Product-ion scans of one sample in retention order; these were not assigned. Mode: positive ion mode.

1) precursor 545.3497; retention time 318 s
536.9254 4
536.2245 16
528.3405 6
527.2867 7
509.1444 6
507.1179 4
503.0956 4
501.2674 8
489.1524 16
487.2806 5
485.0478 18
478.7772 3
477.3260 4
465.4148 3
419.1921 100
405.0092 3
357.1013 5
322.2160 3
314.1847 4
300.1092 4
245.0157 52
211.0307 3

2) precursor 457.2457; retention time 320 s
432.3292 1
414.8611 1
405.9226 1
402.2658 1
401.0326 7
372.1668 1
343.0328 1
331.0837 2
274.1068 1
247.0994 2
213.0080 100
196.2118 1
189.0311 3
177.0319 4
157.1416 6
156.1383 30
136.0427 2
91.9993 1

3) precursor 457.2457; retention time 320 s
440.1497 10
438.9821 22
425.4115 6
421.2350 9
418.9334 6
416.2877 6
415.2573 12
414.3314 6
413.1709 37
400.9910 70
399.1706 23
398.1559 15
397.0214 42
373.0627 6
372.2346 18
367.2679 5
357.2851 7
339.2217 5
324.0432 9
212.9560 100
177.0756 7
156.2039 30

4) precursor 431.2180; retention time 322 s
413.1965 2
401.1483 1
375.1194 100
313.1559 11
301.7194 1
301.0857 56
245.0612 84
189.0132 3

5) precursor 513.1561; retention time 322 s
513.1571 9
457.0943 69
401.0319 13
331.0868 1
259.1096 1
245.0940 6
213.0080 100
189.0313 4
177.0314 5

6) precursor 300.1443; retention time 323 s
283.2527 79
282.2704 100
272.2203 11
264.3043 7
258.2713 16
256.2049 5
254.1310 8
253.1372 5
245.0838 5
244.1171 7
242.1237 10
241.0675 20
240.2373 8
239.2500 13
226.2302 5
216.1956 7
211.2341 12
209.2535 8
200.0962 9
168.1152 9
128.0140 16
90.0782 21

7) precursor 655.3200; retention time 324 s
655.3157 57
599.2532 100
543.1909 55
487.1289 4
369.1827 24
339.1721 1
313.1201 9
283.1097 3
181.0261 2

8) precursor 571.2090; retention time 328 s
554.3528 62
553.3745 100
552.6965 15
539.2234 6
535.2329 9
534.5735 5
533.2184 8
528.4309 4
527.3396 11
525.1145 5
515.1341 26
514.2434 21
513.2204 41
512.1520 10
511.1375 18
508.2416 10
503.2595 30
487.1301 12
480.4381 4
397.2306 5
385.2623 8
371.0851 12

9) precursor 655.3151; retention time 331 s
655.3160 34
599.2535 100
543.1911 96
487.1288 11
387.1937 1
369.1828 41
339.1726 2
331.1310 2
313.1201 24
283.1096 8
257.0574 1
231.0782 2
227.0471 2
181.0262 7
175.0157 2

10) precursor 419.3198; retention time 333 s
401.2648 26
400.2828 17
399.4816 2
373.2504 11
372.3022 8
209.0825 100
208.2529 14
192.0880 14
191.0872 15
190.1060 2
163.1212 6
162.1150 3

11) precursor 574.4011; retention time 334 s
516.2319 100
271.8542 11
263.0369 11
179.9552 12
176.7865 10
150.1383 11

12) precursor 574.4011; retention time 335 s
566.1260 12
565.1343 29
557.3061 100
556.2195 57
544.0095 9
542.2588 12
539.3268 12
538.1162 21
524.9611 16
520.6625 8
517.3212 14
516.3347 55
515.3696 10
514.3283 23
502.4162 11
488.3815 24
481.3521 7
471.2868 7
458.4420 10
432.3203 10
389.3392 13
311.2616 12

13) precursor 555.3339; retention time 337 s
546.8825 46
545.9392 10
538.3483 30
537.2695 40
536.5832 32
534.7234 10
524.8535 12
523.3514 12
520.4459 10
519.0814 20
512.3425 13
499.1633 40
497.1858 50
496.3673 57
495.0441 100
487.0529 32
483.3681 9
470.1244 16
465.4132 13
463.2126 10
457.2929 14
414.2636 16

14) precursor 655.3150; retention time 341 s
655.3160 34
599.2534 100
543.1910 100
487.1288 11
387.1941 1
369.1827 43
339.1725 2
331.1312 2
313.1200 25
283.1096 9
257.0577 2
231.0785 2
227.0470 2
181.0262 8
175.0158 2

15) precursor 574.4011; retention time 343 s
560.7310 24
516.2307 100
451.7307 23
433.3479 25
181.9304 30
155.0553 23
133.0873 48
130.0686 26
120.1251 21
108.0572 26

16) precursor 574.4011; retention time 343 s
565.4681 30
557.3569 79
556.3699 100
555.5005 19
539.5552 15
538.2189 20
531.2444 8
529.2085 17
525.0187 16
520.4806 8
517.1789 20
516.2982 42
515.1504 14
514.1266 22
508.0295 7
493.5032 8
489.1411 6
488.2423 29
487.1249 13
481.5348 12
431.2213 9
309.2609 9

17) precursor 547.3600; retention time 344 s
538.8161 23
538.1598 90
532.3123 4
530.4235 96
529.2722 100
511.3614 7
506.2177 3
503.2200 7
491.3669 3
490.3044 5
489.3170 6
488.3397 18
487.2045 52
483.6695 6
475.8994 6
475.2178 6
431.3824 7
371.2426 3
337.2082 4
311.2730 5
237.2704 12
220.9846 3

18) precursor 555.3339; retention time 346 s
546.9649 77
538.2853 21
537.4305 85
536.5906 24
523.3041 18
520.1262 16
519.0847 16
517.1812 14
511.4647 15
499.1905 16
497.1818 100
496.1687 16
495.2212 76
487.3407 37
458.3535 12
454.0149 12
433.0065 18
415.3027 52
378.3264 21
355.1768 12
273.2295 22
221.2769 12

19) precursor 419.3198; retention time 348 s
373.3158 9
372.3099 5
211.2059 1
209.1225 70
208.1165 2
192.0958 100
191.1111 3
191.0899 86
190.1060 2
190.0838 5
173.0792 1
163.1171 48
162.1109 23
150.0856 3
149.0792 2
136.1063 2
134.0905 4
133.0843 5
95.0855 2

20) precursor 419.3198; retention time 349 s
401.3039 27
400.3517 17
399.3757 1
373.3133 12
372.3488 8
209.1444 100
192.1405 15
191.1690 16
190.1745 2
163.1677 6
162.2081 3

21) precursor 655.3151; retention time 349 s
655.3165 34
599.2539 100
543.1914 95
487.1293 11
387.1942 1
369.1830 42
339.1725 2
331.1311 2
313.1203 24
283.1098 9
257.0576 1
231.0784 2
227.0472 2
181.0263 7
175.0157 2

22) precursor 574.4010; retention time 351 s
516.2327 100
431.2126 50
375.1490 72
324.7841 37
168.1068 32
166.1686 34
134.0275 30

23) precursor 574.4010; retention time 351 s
557.4677 67
556.4491 100
555.3745 5
554.5283 5
529.3288 13
528.7031 4
524.5394 7
520.8872 3
517.2325 11
516.2644 23
514.4186 5
511.7451 7
499.4750 4
489.5146 4
488.3299 18
487.3423 16
432.2690 4
419.8963 7
417.3358 6
365.3088 3
362.2588 4
169.0238 4

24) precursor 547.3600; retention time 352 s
539.5571 4
538.9473 17
538.2774 100
530.4052 54
529.3633 53
528.1834 5
526.0098 2
511.2845 3
491.2513 4
489.1390 5
488.2747 14
487.2526 37
475.9020 3
475.1342 6
471.6658 5
465.3544 2
458.3186 3
457.2852 3
432.2323 4
311.3799 2
237.2085 9
219.1317 2

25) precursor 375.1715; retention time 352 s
375.1724 61
319.1095 100
263.0470 47

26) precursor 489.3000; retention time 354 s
433.2400 17
432.2366 4
377.1781 100
376.1754 61
375.1718 10
371.1609 3
321.1151 15
320.1131 13
319.1041 3
223.8169 2
199.0422 2
101.8962 2

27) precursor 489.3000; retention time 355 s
433.2563 100
432.2929 37
431.3088 5
377.1878 12
376.1927 7
375.1274 2

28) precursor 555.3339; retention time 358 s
546.7448 41
537.3438 32
523.4716 24
519.4113 8
518.2604 13
517.3425 16
513.1746 19
511.5050 13
509.4410 11
499.1644 22
497.0261 22
487.2939 100
471.1674 7
457.1767 7
440.4192 8
397.8072 9
387.3251 7
359.1787 9
345.1642 9
331.2158 10
296.1034 7
281.2112 7

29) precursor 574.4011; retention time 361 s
566.4264 43
557.3522 38
556.6826 22
555.6920 20
539.6077 18
518.9944 69
518.0918 35
516.0472 94
497.2018 21
488.3479 100
487.3529 57
482.3585 16
481.5674 69
480.2554 16
463.5528 28
421.2018 49
420.0306 18
413.0888 35
387.2209 36
274.1371 23
273.0327 25
266.2900 23

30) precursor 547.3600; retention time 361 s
538.6689 14
537.8131 3
530.3950 100
529.3470 95
491.2487 10
489.2301 10
488.4165 17
487.2867 92
485.2700 4
462.6920 4
459.4425 3
432.3741 4
405.1517 3
386.4465 3
361.6542 9
347.2143 5
289.3564 3
265.1046 3
255.1818 5
237.2021 13
219.1906 7
149.1047 4

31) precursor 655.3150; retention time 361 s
655.3160 33
599.2534 100
543.1910 95
487.1286 11
387.1947 1
369.1826 44
339.1718 2
331.1301 2
313.1199 25
283.1093 9
257.0570 1
231.0783 2
227.0470 3
181.0261 7
175.0153 2

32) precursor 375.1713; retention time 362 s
375.1723 60
319.1094 100
263.0469 46

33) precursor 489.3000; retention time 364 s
433.2415 17
432.2344 4
425.3205 2
410.3666 2
377.1781 100
376.1750 54
375.1678 11
360.2092 9
359.2085 5
350.3860 2
340.0496 2
321.1149 13
320.1124 16
319.1098 4
278.2197 7
277.2163 4
234.1949 4
233.1891 3
166.0950 5
165.0911 8
133.0861 12
121.0644 6

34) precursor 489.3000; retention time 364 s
472.2891 20
471.2979 15
433.1896 100
432.2384 41
431.3206 6
377.1250 11
376.1346 9
375.1718 2

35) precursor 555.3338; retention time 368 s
546.8668 35
545.2921 7
538.4567 10
537.4334 26
525.2828 8
521.4073 5
519.4316 9
497.3985 5
496.1875 7
488.2263 55
487.3918 100
463.9084 6
438.9904 5
423.2354 11
411.4111 6
409.2525 5
406.9064 10
401.2562 5
370.2812 6
333.2742 30
332.2928 13
279.0803 5

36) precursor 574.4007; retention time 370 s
565.7940 10
556.4285 10
542.3124 8
539.4484 10
532.3870 8
529.4092 5
499.5990 7
488.3948 100
487.7154 63
486.5233 6
472.5153 11
441.1082 5
436.6521 22
431.2349 6
419.1880 3
290.8309 36
218.1103 4
210.1631 22
191.7884 6
186.9147 2

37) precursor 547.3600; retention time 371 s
538.3596 3
531.5063 4
530.3923 55
529.4378 32
528.8140 5
491.2719 8
490.2426 7
488.2468 38
487.2228 100
484.2607 5
472.6611 3
460.6518 2
432.1057 8
431.3380 12
403.1426 3
385.1692 3
361.3923 3
323.0976 3
321.0910 3
316.2390 4
267.1668 3
237.2151 4

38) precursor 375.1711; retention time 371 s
375.1723 60
319.1094 100
263.0469 46

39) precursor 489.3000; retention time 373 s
433.2398 19
377.1776 100
376.1753 60
375.1685 9
340.3980 4
340.0478 4
321.1153 15
320.1136 14
319.1123 5
293.0218 3
263.0341 7
239.2061 4
237.9841 3
170.1158 4
117.9122 4

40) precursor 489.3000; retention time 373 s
433.2019 100
432.2781 40
431.2821 4
377.1148 11
376.1315 9
375.1525 1

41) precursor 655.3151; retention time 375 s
655.3160 33
599.2533 100
543.1909 96
487.1287 11
387.1929 1
369.1826 43
339.1720 1
331.1306 1
313.1200 24
283.1094 9
257.0574 1
231.0782 2
227.0469 2
181.0261 8
175.0155 2

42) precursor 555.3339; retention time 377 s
538.3838 47
537.2998 100
523.0042 26
514.3685 17
500.2140 16
499.3297 63
497.1838 71
495.2237 42
493.3207 16
491.5213 17
487.2473 25
484.3130 17
482.2771 20
471.1288 32
441.5316 22
414.3253 21
379.2778 19
354.4288 15
349.0722 16
341.1281 23
255.1329 36
187.2081 17

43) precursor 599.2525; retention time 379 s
599.2533 33
543.1908 100
487.1286 19
369.1826 19
331.1302 2
313.1199 51
283.1093 11
257.0573 3
239.0469 2
231.0781 2
227.0469 4
184.0734 2
181.0260 5
175.0154 3

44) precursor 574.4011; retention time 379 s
519.1026 53
502.1437 38
481.3785 37
461.0721 34
456.7200 39
375.1522 67
290.1916 35
275.0252 66
262.0548 34
192.1595 61
191.1433 100
186.0406 34
168.0330 35
133.0863 80
121.0650 42
116.0200 34

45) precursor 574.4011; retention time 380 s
566.1189 16
565.3158 61
557.4494 11
556.4323 17
555.6105 4
539.3538 4
538.4052 5
532.5126 3
519.1743 100
518.3875 6
517.3709 5
516.2676 10
515.2364 11
514.3126 12
510.8588 4
501.2068 5
490.0681 4
488.7837 7
447.2018 5
383.3737 4
314.3816 3
192.1890 13

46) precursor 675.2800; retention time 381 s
675.2806 40
619.2181 100
618.2232 8
563.1547 65
562.1601 7
561.1564 1
507.0922 9
389.1462 11
388.1520 1
387.1501 1
333.0833 4
200.9890 1

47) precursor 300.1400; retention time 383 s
283.2076 54
282.1972 100
281.0906 9
268.2986 6
265.2584 12
264.1823 45
258.0746 9
257.2604 12
256.1750 18
246.0803 6
245.1498 8
241.0505 11
240.1305 29
226.1144 12
214.1753 9
210.1767 7
201.1311 6
198.8934 10
188.0334 10
182.1173 6
168.0192 6
105.9380 6

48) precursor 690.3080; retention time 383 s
647.4496 10
547.6819 5
480.9024 5
430.9906 4
404.2260 5
371.1633 8
357.1463 13
332.1343 5
294.9083 5
290.7147 5
205.9346 4
184.0736 100
177.1124 10
133.0860 39
117.8926 5

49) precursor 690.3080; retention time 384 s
681.9886 10
681.3182 3
673.4119 100
672.3998 25
647.4933 46
634.3647 3
633.1746 5
632.1072 6
631.2419 4
630.0513 4
620.1241 5
617.2288 2
605.1111 9
599.9804 2
591.0305 62
586.9249 3
585.9895 2
582.3954 5
571.1562 3
568.8818 3
357.1700 4
229.8396 5

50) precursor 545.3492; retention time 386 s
528.1906 6
527.1956 100
510.2314 3
509.1587 7
507.3166 2
502.9902 7
501.0618 3
499.4337 2
487.2286 8
486.3732 8
485.2471 21
469.3251 2
460.8178 2
455.3430 2
445.4225 2
417.3892 3
405.4724 3
403.0521 3
384.9182 2
345.0667 9
185.0611 18
183.9959 90

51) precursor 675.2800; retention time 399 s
675.2817 14
619.2188 70
618.2236 9
563.1554 100
562.1603 15
561.1579 3
507.0927 20
506.0984 3
505.0934 1
451.0301 2
389.1464 18
388.1522 3
387.1494 2
351.0937 2
333.0834 15
332.0898 2
331.0862 2
277.0202 1
239.0474 1
200.9892 6
198.9924 1

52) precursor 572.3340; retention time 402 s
555.4538 3
554.4376 4
553.3367 1
513.1781 1
184.0191 100
125.0487 2

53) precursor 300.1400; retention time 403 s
285.2242 24
283.1427 89
282.1986 100
281.2270 7
258.0097 9
256.1345 38
255.0330 9
254.1260 14
244.9889 8
244.1854 21
242.0367 24
240.9414 9
231.8466 6
222.1635 9
219.9832 11
212.0522 8
211.1342 16
210.2635 20
168.0773 14
158.0554 6
145.1143 9
126.0141 7

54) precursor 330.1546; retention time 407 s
313.2397 27
312.2498 73
311.2859 43
294.0290 8
288.1509 8
274.0790 9
273.1081 12
272.1935 15
271.0739 8
270.1927 100
269.1947 39
268.3379 62
258.1496 10
256.2535 12
241.2357 18
217.0748 8
207.1289 11
190.0948 7
187.1788 19
186.0501 67
145.0745 11
130.0708 10

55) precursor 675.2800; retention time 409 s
675.2818 14
619.2189 72
618.2240 9
563.1556 100
562.1606 15
561.1583 4
507.0928 23
506.0985 3
505.0958 1
451.0302 1
389.1466 19
388.1530 3
387.1494 2
351.0940 1
333.0836 15
332.0905 2
331.0866 2
277.0204 1
239.0474 2
200.9892 5
198.9923 1

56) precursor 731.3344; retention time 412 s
700.8196 4
675.1384 30
674.2260 11
673.2816 61
656.6583 4
617.2201 100
577.0296 6
570.3039 4
561.1579 43
556.4796 4
521.5269 5
461.1654 5
436.1287 5
381.1878 5
334.9347 5
255.2323 8
255.0741 6
145.9653 6
129.1280 5
120.1518 5
108.1164 4
94.8950 5

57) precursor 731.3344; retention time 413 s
714.5883 7
713.6235 13
712.9165 6
699.4043 2
696.2260 2
695.2104 5
694.2692 1
692.9003 3
688.5388 4
687.4092 3
685.4061 2
676.0969 1
675.2148 8
674.1890 4
673.2062 100
671.5892 3
670.8095 3
657.4532 2
646.2335 4
627.7714 1
605.1984 2
599.4074 1

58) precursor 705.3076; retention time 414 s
705.2994 2
687.4245 2
649.2150 100
593.1638 3
419.1361 76
405.1053 34
363.0966 2
349.0651 64
301.1016 1
293.0049 4
245.0665 3
227.0164 1
189.0732 2

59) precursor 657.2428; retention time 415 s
625.2207 6
551.2037 2
431.1833 31
383.1978 35
375.1194 2
369.1834 5
357.1646 3
357.0947 18
353.1879 11
343.0786 5
327.0838 9
325.0681 4
297.1254 3
257.0426 9
245.0939 4
243.0267 20
241.0624 14
195.0417 100
189.0313 4
181.0709 3
181.0268 3
163.0605 22

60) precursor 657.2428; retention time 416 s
640.4177 3
639.4292 4
625.1668 87
624.0072 3
621.3479 2
611.2194 11
601.2803 9
599.1301 3
597.1276 3
551.1399 53
531.2259 3
517.2933 24
463.2442 2
431.8135 3
431.1468 93
383.1472 100
369.1809 2
357.1266 8
343.0484 31
256.9745 38
242.9836 2
194.9815 21

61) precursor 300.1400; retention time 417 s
285.1510 14
283.1856 100
282.2777 71
270.7067 13
268.3330 15
265.1570 9
264.2238 34
260.0076 7
258.0938 8
257.0524 10
256.1753 5
241.0530 31
239.9808 32
236.2154 12
210.0600 7
202.2403 9
168.1067 12
150.8871 7
136.1636 7
125.0758 6
101.0828 15
93.1112 9

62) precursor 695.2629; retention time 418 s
677.4399 3
640.1584 27
639.1603 100
490.1091 3
489.0751 15
427.1100 4

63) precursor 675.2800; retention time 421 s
675.2817 14
619.2188 71
618.2239 7
563.1553 100
562.1603 12
561.1569 3
507.0928 22
506.0986 3
505.0944 1
451.0295 1
389.1465 18
388.1525 2
387.1491 2
351.0940 1
333.0836 15
332.0901 2
331.0867 2
277.0211 1
239.0468 1
200.9893 6
198.9922 1

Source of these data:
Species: Homo sapiens
Mass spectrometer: LTQ Velos ETD
Preparation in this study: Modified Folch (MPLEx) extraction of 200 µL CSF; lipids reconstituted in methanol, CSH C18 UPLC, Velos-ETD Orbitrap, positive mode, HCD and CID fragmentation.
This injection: material: cerebrospinal fluid; method: lipidomics LC-MS/MS positive mode; clinical group: reference population (no known metabolic disease)
Title: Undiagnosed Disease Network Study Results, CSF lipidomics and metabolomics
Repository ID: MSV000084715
